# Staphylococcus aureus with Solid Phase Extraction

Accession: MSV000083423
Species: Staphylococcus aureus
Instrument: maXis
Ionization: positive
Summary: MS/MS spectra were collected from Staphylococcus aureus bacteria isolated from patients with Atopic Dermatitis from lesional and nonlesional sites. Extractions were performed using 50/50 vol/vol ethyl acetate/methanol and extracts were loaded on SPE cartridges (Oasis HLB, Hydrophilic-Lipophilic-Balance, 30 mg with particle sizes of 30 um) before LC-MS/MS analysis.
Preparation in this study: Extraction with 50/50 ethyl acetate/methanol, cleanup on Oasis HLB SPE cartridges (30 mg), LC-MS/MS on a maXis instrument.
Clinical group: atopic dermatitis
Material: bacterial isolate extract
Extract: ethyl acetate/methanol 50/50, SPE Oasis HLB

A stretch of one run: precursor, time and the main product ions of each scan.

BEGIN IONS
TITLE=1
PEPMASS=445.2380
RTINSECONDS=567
100.1159 12
209.0838 16
333.1851 8
341.1934 14
341.9657 10
342.1999 14
360.0285 9
371.2019 8
377.1562 7
399.2282 13
400.1290 8
400.2332 8
410.1996 10
442.3073 14
443.2384 10
443.3831 6
445.2352 100
END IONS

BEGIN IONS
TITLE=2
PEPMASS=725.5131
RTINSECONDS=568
291.9584 14
292.2087 5
299.2605 12
313.0389 6
328.0922 5
339.1363 5
349.2453 5
439.1960 7
485.3038 5
496.2664 5
537.4791 7
551.3214 14
607.4266 5
608.4122 7
664.4615 6
685.4408 6
686.4421 8
725.5147 100
END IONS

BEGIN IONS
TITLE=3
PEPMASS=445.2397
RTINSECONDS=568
85.1009 20
173.0771 23
265.1341 17
295.0470 18
299.1389 9
387.0732 13
398.8230 8
399.2389 24
429.0966 12
443.2303 9
445.2384 100
END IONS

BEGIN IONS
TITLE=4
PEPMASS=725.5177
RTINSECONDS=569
123.0767 12
149.0601 14
167.1436 16
299.2588 13
310.0555 12
383.1393 15
461.3038 16
483.2907 21
495.2693 29
663.4399 16
664.4471 13
685.4328 12
685.4800 21
686.4446 14
687.4429 18
688.4867 14
700.8119 15
725.5126 100
END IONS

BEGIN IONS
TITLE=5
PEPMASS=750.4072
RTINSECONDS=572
331.1437 7
387.2062 5
471.1462 8
653.3146 6
693.3514 22
694.3455 12
695.3439 8
696.3521 5
709.2606 6
709.3818 100
710.3810 56
711.3792 65
712.3803 19
713.3840 4
END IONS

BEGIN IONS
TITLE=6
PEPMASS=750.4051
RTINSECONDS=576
693.3405 9
695.3383 7
709.3788 100
710.3812 41
711.3807 44
712.3757 13
END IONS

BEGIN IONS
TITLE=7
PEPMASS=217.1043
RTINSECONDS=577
135.9254 30
159.0667 24
177.1187 5
217.1057 100
END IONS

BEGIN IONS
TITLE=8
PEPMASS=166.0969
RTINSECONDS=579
80.9502 20
124.0868 77
148.0835 3
166.1006 100
END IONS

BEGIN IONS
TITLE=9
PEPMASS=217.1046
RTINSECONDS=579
154.1881 5
217.1047 100
END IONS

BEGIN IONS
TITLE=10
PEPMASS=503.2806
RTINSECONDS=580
102.0757 17
190.0442 30
265.1923 14
457.2706 37
503.2870 100
END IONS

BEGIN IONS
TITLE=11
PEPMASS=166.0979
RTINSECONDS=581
125.0901 96
141.0984 25
150.0730 100
END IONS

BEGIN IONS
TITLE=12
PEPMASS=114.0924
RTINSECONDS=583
113.0723 10
114.0189 17
114.0934 100
114.1991 11
114.3137 7
END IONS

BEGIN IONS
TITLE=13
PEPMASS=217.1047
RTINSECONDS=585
116.8619 4
125.9641 12
153.9365 8
174.9369 7
176.8093 5
179.9831 14
201.0477 8
217.1047 100
END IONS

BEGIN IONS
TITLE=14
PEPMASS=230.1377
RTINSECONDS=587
184.8902 22
189.0731 19
212.2071 26
230.1415 100
END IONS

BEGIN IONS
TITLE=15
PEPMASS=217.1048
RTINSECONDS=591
80.9476 12
123.0861 11
159.9759 15
217.1027 100
END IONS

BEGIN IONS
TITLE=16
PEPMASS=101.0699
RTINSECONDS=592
100.0664 11
101.0687 100
END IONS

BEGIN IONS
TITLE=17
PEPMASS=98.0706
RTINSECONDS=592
97.0791 13
98.0701 100
98.1765 5
END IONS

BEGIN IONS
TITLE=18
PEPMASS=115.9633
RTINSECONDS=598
92.9564 2
96.9497 7
105.9115 11
115.9629 100
END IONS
